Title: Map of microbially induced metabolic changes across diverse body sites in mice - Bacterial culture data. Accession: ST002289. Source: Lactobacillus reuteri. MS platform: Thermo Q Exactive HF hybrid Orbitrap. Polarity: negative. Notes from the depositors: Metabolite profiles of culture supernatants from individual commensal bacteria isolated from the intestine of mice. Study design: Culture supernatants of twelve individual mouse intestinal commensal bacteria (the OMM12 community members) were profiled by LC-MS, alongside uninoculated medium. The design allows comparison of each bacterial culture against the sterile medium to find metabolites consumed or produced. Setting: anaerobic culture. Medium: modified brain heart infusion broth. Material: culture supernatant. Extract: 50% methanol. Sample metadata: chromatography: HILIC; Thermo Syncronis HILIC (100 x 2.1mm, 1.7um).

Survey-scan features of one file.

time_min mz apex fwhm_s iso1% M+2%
6.35 300.118 1.3e4 4 - -
6.35 332.999 1.2e4 9 - -
6.36 360.972 4.1e4 21 - -
6.36 422.936 3.5e4 6 - -
6.36 396.889 3.4e4 25 - -
6.36 112.976 3.1e4 7 - -
6.36 625.244 2.7e4 6 25 -
6.36 562.918 2.4e4 16 - -
6.36 324.906 2.2e4 28 - -
6.36 510.879 2.2e4 15 - -
6.36 423.944 1.8e4 4 - -
6.36 179.879 1.6e4 32 - -
6.36 564.934 1.6e4 13 - -
6.36 594.840 1.6e4 12 - -
6.37 279.108 9.3e4 6 16 -
6.37 557.257 6.2e4 6 35 -
6.37 598.850 5.7e4 17 - -
6.37 698.863 2.4e4 6 - -
6.37 706.850 1.8e4 10 - -
6.37 424.935 1.6e4 6 - -
6.37 734.825 1.5e4 6 - -
6.37 462.181 1.4e4 15 - -
6.38 159.869 2.4e4 2 - -
6.38 402.911 2.3e4 20 - -
6.38 664.869 1.8e4 9 - -
6.38 234.100 1.8e4 4 - -
6.38 690.875 1.5e4 6 - -
6.38 100.933 1.4e4 24 - -
6.38 646.879 1.3e4 11 - -
6.38 632.921 1.1e4 8 - -
6.39 318.950 8.4e4 18 - -
6.39 530.863 8.3e4 23 10 -
6.39 392.894 3.4e4 25 - -
6.39 682.811 2.9e4 18 - -
6.39 496.947 1.9e4 14 - -
6.39 630.905 1.8e4 9 - -
6.39 622.888 1.7e4 6 - -
6.39 732.856 1.6e4 9 - -
6.39 602.052 1.6e4 24 - -
6.39 578.866 1.6e4 14 - -
6.39 398.884 1.4e4 16 - -
6.39 464.876 1.2e4 16 - -
6.39 220.964 1.1e4 11 - -
6.40 740.843 9.4e4 12 16 -
6.41 666.837 3.1e4 16 - -
6.41 551.281 1.3e4 6 - -
6.42 402.905 6.6e4 21 - -
6.42 369.176 3.8e4 6 - -
6.42 192.928 3.2e4 3 - -
6.42 437.163 1.4e4 6 - -
6.42 491.931 1.4e4 17 - -
6.42 146.908 1.4e4 24 - -
6.42 542.244 1.3e4 4 - -
6.43 112.993 4.0e4 6 - -
6.43 112.995 2.7e4 7 - -
6.43 512.920 1.2e4 26 - -
6.43 638.862 1.2e4 6 - -
6.44 112.976 3.4e4 7 - -
6.44 395.892 2.8e4 16 - -
6.44 182.873 2.8e4 14 - -
6.44 260.915 2.0e4 16 - -
6.44 219.983 1.2e4 9 - -
6.44 348.118 1.2e4 4 - -
6.44 229.118 1.2e4 7 - -
6.45 688.830 8.0e4 20 12 -
6.45 112.991 3.6e4 9 - -
6.45 636.816 2.8e4 19 - -
6.45 248.886 2.5e4 6 - -
6.45 470.898 2.1e4 21 - -
6.45 180.927 1.8e4 16 - -
6.45 444.933 1.5e4 14 - -
6.45 316.841 1.5e4 14 - -
6.45 396.893 1.4e4 14 - -
6.45 144.077 1.2e4 3 - -
6.46 123.911 4.1e4 4 - -
6.46 704.804 2.3e4 18 - -
6.46 368.178 2.3e4 14 - -
6.47 112.993 3.1e4 7 - -
6.47 113.307 1.7e4 14 - -
6.47 112.665 1.7e4 15 - -
6.48 478.850 6.0e4 25 - -
6.48 352.161 1.2e4 4 - -
6.48 147.941 1.2e4 13 - -
6.48 114.936 1.1e4 15 - -
6.49 112.975 2.5e4 6 - -
6.49 306.156 2.1e4 4 - -
6.49 427.181 1.4e4 5 - -
6.49 436.166 1.2e4 9 - -
6.50 300.191 6.4e4 13 13 -
6.50 94.980 4.1e4 6 - -
6.50 185.056 1.9e4 5 - -
6.50 501.030 1.9e4 5 - -
6.50 162.967 1.6e4 4 - -
6.50 181.018 1.5e4 10 - -
6.51 365.056 5.1e4 6 16 -
6.51 433.043 3.2e4 6 - -
6.51 488.059 3.0e4 25 - -
6.51 112.977 3.0e4 8 - -
6.51 418.879 2.5e4 20 - -
6.51 157.869 2.1e4 15 - -
6.51 622.841 1.8e4 20 - -
6.51 165.902 1.4e4 16 - -
6.51 449.017 1.3e4 5 - -
6.51 381.030 1.2e4 4 - -
6.52 256.919 2.0e4 31 - -
6.52 556.046 1.9e4 21 - -
6.52 266.937 1.9e4 21 - -
6.52 279.134 1.6e4 4 - -
6.52 569.017 1.5e4 4 - -
6.52 327.133 1.3e4 5 - -
6.52 313.043 1.2e4 4 - -
6.53 192.928 4.0e4 8 - -
6.53 112.993 3.3e4 4 - -
6.53 625.333 1.9e4 12 - -
6.54 102.948 9.8e4 4 - -
6.54 281.110 4.8e4 6 - -
6.54 190.842 1.2e4 13 - -
6.55 113.008 7.4e4 3 - -
6.55 546.837 4.1e4 25 - -
6.55 355.160 2.9e4 4 - -
6.55 349.098 2.2e4 4 - -
6.55 112.977 2.2e4 8 - -
6.55 349.897 1.1e4 11 - -
6.56 466.077 6.7e4 26 13 -
6.56 179.055 5.6e4 8 - -
6.56 112.978 3.5e4 12 - -
6.56 112.993 3.3e4 4 - -
6.56 435.892 1.3e4 14 - -
6.56 274.888 1.2e4 17 - -
6.56 562.811 1.2e4 13 - -
6.56 417.085 1.1e4 5 - -
6.56 630.798 1.1e4 13 - -
6.57 410.863 1.1e5 29 8 4
6.57 130.957 9.8e4 30 - -
6.57 280.907 9.7e4 17 - -
6.57 266.931 6.6e4 24 - -
6.57 123.911 3.9e4 4 - -
6.57 568.829 3.6e4 15 - -
6.57 500.842 3.5e4 16 - -
6.57 299.918 2.9e4 32 - -
6.57 268.177 2.7e4 5 - -
6.57 112.995 2.6e4 12 - -
6.57 256.093 2.1e4 6 - -
6.57 367.905 2.0e4 25 - -
6.57 364.868 2.0e4 12 - -
6.57 550.038 1.6e4 14 - -
6.57 98.906 1.3e4 13 - -
6.57 241.118 1.3e4 13 - -
6.57 189.931 1.3e4 13 - -
6.57 212.920 1.3e4 11 - -
6.59 342.875 6.1e4 16 - -
6.59 265.936 3.8e4 22 - -
6.59 534.064 2.7e4 25 18 -
6.59 414.064 2.5e4 14 - -
6.59 350.892 2.5e4 18 - -
6.59 482.051 2.2e4 14 - -
6.59 399.094 2.1e4 32 - -
6.60 282.905 1.5e4 14 - -
6.60 248.887 1.4e4 5 - -
6.61 129.962 2.7e4 25 - -
6.61 249.033 1.6e4 11 - -
6.61 426.836 1.4e4 11 - -
6.61 465.084 1.3e4 4 - -
6.61 180.927 1.2e4 10 - -
6.61 417.885 1.2e4 19 - -
6.62 329.110 5.2e4 4 - -
6.62 112.975 2.5e4 4 - -
6.62 330.202 2.0e4 4 - -
6.62 260.915 1.9e4 3 - -
6.63 331.107 5.0e4 3 17 -
6.63 420.072 3.1e4 25 - -
6.63 112.993 2.8e4 5 - -
6.63 352.085 2.4e4 31 - -
6.63 397.097 2.3e4 4 - -
6.64 159.869 8.1e4 15 - -
6.64 226.801 3.7e4 12 - -
6.64 526.853 2.8e4 19 - -
6.64 376.902 2.7e4 3 - -
6.64 226.799 2.2e4 13 - -
6.64 474.839 1.3e4 8 - -
6.65 308.915 1.0e5 2 - -
6.65 182.896 6.8e4 21 - -
6.65 390.879 5.3e4 3 - -
6.65 324.888 4.0e4 2 - -
6.65 256.901 3.9e4 4 - -
6.65 144.967 3.9e4 4 - -
6.65 316.873 3.7e4 4 - -
6.65 248.886 3.2e4 4 - -
6.65 384.860 2.8e4 3 - -
6.65 338.865 2.5e4 2 - -
6.66 136.909 1.1e5 18 - -
6.66 292.805 6.9e4 14 - -
6.66 234.847 5.4e4 14 - -
6.66 92.919 2.7e4 6 - -
6.66 355.161 2.2e4 5 - -
6.66 478.706 1.4e4 2 - -
6.67 125.873 8.3e4 8 - -
6.67 209.833 5.8e4 8 - -
6.67 166.834 3.6e4 6 - -
6.67 391.137 1.8e4 6 - -
6.67 321.074 1.7e4 12 - -
6.67 338.710 1.7e4 2 - -
6.67 286.139 1.5e4 11 - -
6.67 356.755 1.4e4 12 - -
6.67 199.752 1.1e4 4 - -
6.68 164.838 9.8e4 7 - -
6.68 458.649 9.6e4 9 - -
6.68 382.719 7.5e4 9 - -
6.68 462.643 7.4e4 9 - -
6.68 418.661 6.1e4 8 - -
6.68 380.030 6.1e4 13 - -
6.68 578.560 6.0e4 8 - -
6.68 360.703 5.9e4 8 - -
6.68 416.664 5.7e4 7 - -
6.68 474.622 5.0e4 7 - -
6.68 476.619 4.5e4 7 - -
6.68 478.617 4.1e4 8 - -
6.68 534.578 3.9e4 7 - -
6.68 356.709 3.5e4 8 - -
6.68 536.575 3.3e4 8 - -
6.68 532.581 3.2e4 8 - -
6.68 183.834 3.2e4 4 - -
6.68 464.640 3.2e4 8 - -
6.68 495.947 3.1e4 11 - -
6.68 242.789 2.9e4 8 - -
6.68 362.700 2.6e4 4 - -
6.68 265.849 2.6e4 2 - -
6.68 220.797 2.4e4 7 - -
6.68 184.831 2.2e4 7 - -
6.68 240.792 2.2e4 7 - -
6.68 102.937 2.1e4 4 - -
6.68 650.495 1.9e4 7 - -
6.68 182.834 1.8e4 8 - -
6.68 550.552 1.7e4 3 - -
6.68 513.648 1.5e4 5 - -
6.68 610.507 1.4e4 7 - -
6.68 608.510 1.3e4 7 - -
6.68 432.638 1.3e4 4 - -
6.68 216.035 1.3e4 3 - -
6.69 460.646 1.1e5 10 - -
6.69 228.812 9.5e4 9 - -
6.69 388.710 8.9e4 10 - -
6.69 298.750 8.1e4 7 - -
6.69 346.726 7.6e4 9 - -
6.69 358.706 7.2e4 8 - -
6.69 520.601 7.1e4 9 - -
6.69 398.693 6.8e4 9 - -
6.69 576.562 6.6e4 10 - -
6.69 446.669 6.5e4 9 - -
6.69 170.854 6.2e4 8 - -
6.69 574.565 5.2e4 8 - -
6.69 332.749 4.8e4 8 - -
6.69 437.988 4.2e4 11 - -
6.69 420.658 4.1e4 7 - -
6.69 414.667 2.6e4 8 - -
6.69 497.675 2.6e4 3 - -
6.69 538.572 2.3e4 7 - -
6.69 472.625 2.2e4 7 - -
6.69 336.713 2.1e4 7 - -
6.69 290.765 1.9e4 8 - -
6.69 582.554 1.7e4 8 - -
6.69 177.912 1.6e4 9 - -
6.69 328.113 1.5e4 4 - -
6.69 213.870 1.3e4 4 - -
6.69 494.591 1.3e4 4 - -
6.69 692.479 1.3e4 6 - -
6.69 434.635 1.3e4 6 - -
6.69 199.856 1.3e4 4 - -
6.69 368.734 1.2e4 11 - -
6.69 490.722 1.2e4 4 - -
6.69 434.761 1.2e4 4 - -
6.69 170.855 1.2e4 5 - -
6.70 112.896 1.1e5 9 - -
6.70 302.744 7.1e4 8 - -
6.70 156.877 4.7e4 10 - -
6.70 435.991 4.1e4 11 - -
6.70 82.972 3.7e4 10 - -
6.70 592.536 3.5e4 8 - -
6.70 304.741 2.0e4 9 - -
6.70 177.859 1.2e4 7 - -
6.71 136.861 5.1e4 8 - -
6.71 456.652 3.7e4 9 - -
6.71 138.906 2.3e4 18 - -
6.71 180.859 1.9e4 7 - -
6.71 223.899 1.4e4 4 - -
6.71 616.550 1.4e4 5 - -
6.71 92.689 1.2e4 4 - -
6.72 516.607 6.8e4 10 - -
6.72 404.684 6.7e4 9 - -
6.72 412.716 2.8e4 12 - -
6.72 163.846 2.7e4 5 - -
6.72 521.184 2.7e4 5 - -
6.72 164.874 2.3e4 5 - -
6.72 348.723 2.3e4 8 - -
6.72 553.905 1.9e4 9 - -
6.72 92.933 1.6e4 5 - -
6.72 652.492 1.4e4 8 - -
6.72 96.939 1.4e4 9 - -
6.72 632.524 1.3e4 8 - -
6.72 511.920 1.3e4 5 - -
6.72 530.584 1.1e4 7 - -
6.73 518.604 9.4e4 10 - -
6.73 214.835 8.8e4 10 - -
6.73 80.974 8.8e4 10 - -
6.73 94.907 8.2e4 6 - -
6.73 500.633 6.2e4 10 - -
6.73 560.588 4.8e4 10 - -
6.73 112.897 4.6e4 7 - -
6.73 562.586 4.3e4 9 - -
6.73 274.791 4.3e4 10 - -
6.73 580.557 4.1e4 8 - -
6.73 440.678 4.0e4 9 - -
6.73 558.591 3.6e4 8 - -
6.73 215.867 3.2e4 5 - -
6.73 522.598 3.2e4 10 - -
6.73 452.703 3.1e4 9 - -
6.73 224.026 3.1e4 5 - -
6.73 590.539 2.9e4 8 - -
6.73 406.681 2.8e4 8 - -
6.73 429.197 2.4e4 5 - -
6.73 514.610 2.2e4 8 - -
6.73 200.047 2.1e4 4 - -
6.73 497.943 1.9e4 10 - -
6.73 456.698 1.9e4 9 - -
6.73 620.544 1.9e4 8 - -
6.73 480.614 1.8e4 8 - -
6.73 92.934 1.8e4 4 - -
6.73 92.935 1.7e4 9 - -
6.73 492.593 1.7e4 5 - -
6.73 572.568 1.4e4 8 - -
6.73 279.987 1.3e4 4 - -
6.74 92.911 1.0e5 4 - -
6.74 222.029 9.8e4 5 - -
6.74 442.675 9.3e4 9 - -
6.74 378.033 8.2e4 12 - -
6.74 502.630 8.2e4 10 - -
6.74 222.867 7.6e4 14 - -
6.74 289.943 5.6e4 5 - -
6.74 354.758 3.8e4 12 - -
6.74 350.763 3.6e4 9 - -
6.74 594.533 3.4e4 8 - -
6.74 506.624 3.0e4 10 - -
6.74 596.531 2.6e4 7 - -
6.74 119.946 2.5e4 14 - -
6.74 564.583 2.4e4 8 - -
6.74 230.809 2.3e4 8 - -
6.74 164.796 1.9e4 8 - -
6.74 324.912 1.8e4 4 - -
6.74 326.909 1.8e4 4 - -
6.74 238.841 1.8e4 12 - -
6.74 638.515 1.8e4 9 - -
6.74 120.928 1.6e4 15 - -
6.74 217.864 1.5e4 8 - -
6.74 451.965 1.4e4 8 - -
6.74 453.962 1.3e4 7 - -
6.74 94.931 1.3e4 9 - -
6.74 160.855 1.2e4 5 - -
6.74 121.943 1.1e4 8 - -
6.75 444.672 1.1e5 10 - -
6.75 92.944 6.8e4 6 - -
6.75 338.784 6.2e4 9 - -
6.75 334.790 6.0e4 12 - -
6.75 162.800 5.9e4 2 - -
6.75 291.940 4.8e4 4 - -
6.75 221.902 3.4e4 11 - -
6.75 299.972 2.5e4 6 - -
6.75 498.636 2.3e4 8 - -
6.75 248.032 2.2e4 5 - -
6.75 290.016 2.2e4 5 - -
6.75 419.155 1.7e4 2 - -
6.75 310.000 1.6e4 5 - -
6.75 218.799 1.5e4 8 - -
6.75 308.779 1.5e4 7 - -
6.75 347.975 1.4e4 3 - -
6.75 382.027 1.4e4 11 - -
6.75 524.595 1.2e4 8 - -
6.75 358.003 1.2e4 4 - -
6.75 426.693 1.2e4 12 - -
6.76 504.627 6.1e4 9 - -
6.76 162.877 5.5e4 4 - -
6.76 300.045 4.1e4 7 - -
6.76 410.719 3.0e4 12 - -
6.76 448.666 2.7e4 9 - -
6.76 636.518 2.6e4 9 - -
6.76 185.844 2.6e4 4 - -
6.76 390.707 2.6e4 9 - -
6.76 634.521 2.5e4 8 - -
6.76 341.145 2.4e4 6 - -
6.76 694.476 1.7e4 8 - -
6.76 394.006 1.5e4 9 - -
6.76 618.547 1.2e4 8 - -
6.77 300.119 6.7e4 4 - -
6.77 183.847 3.8e4 5 - -
6.77 493.950 2.5e4 9 - -
6.77 147.044 1.6e4 7 - -
6.77 176.888 1.2e4 16 - -
6.77 135.970 1.1e4 4 - -
6.78 336.787 9.0e4 12 - -
6.78 279.108 8.0e4 6 19 -
6.78 236.844 5.0e4 14 - -
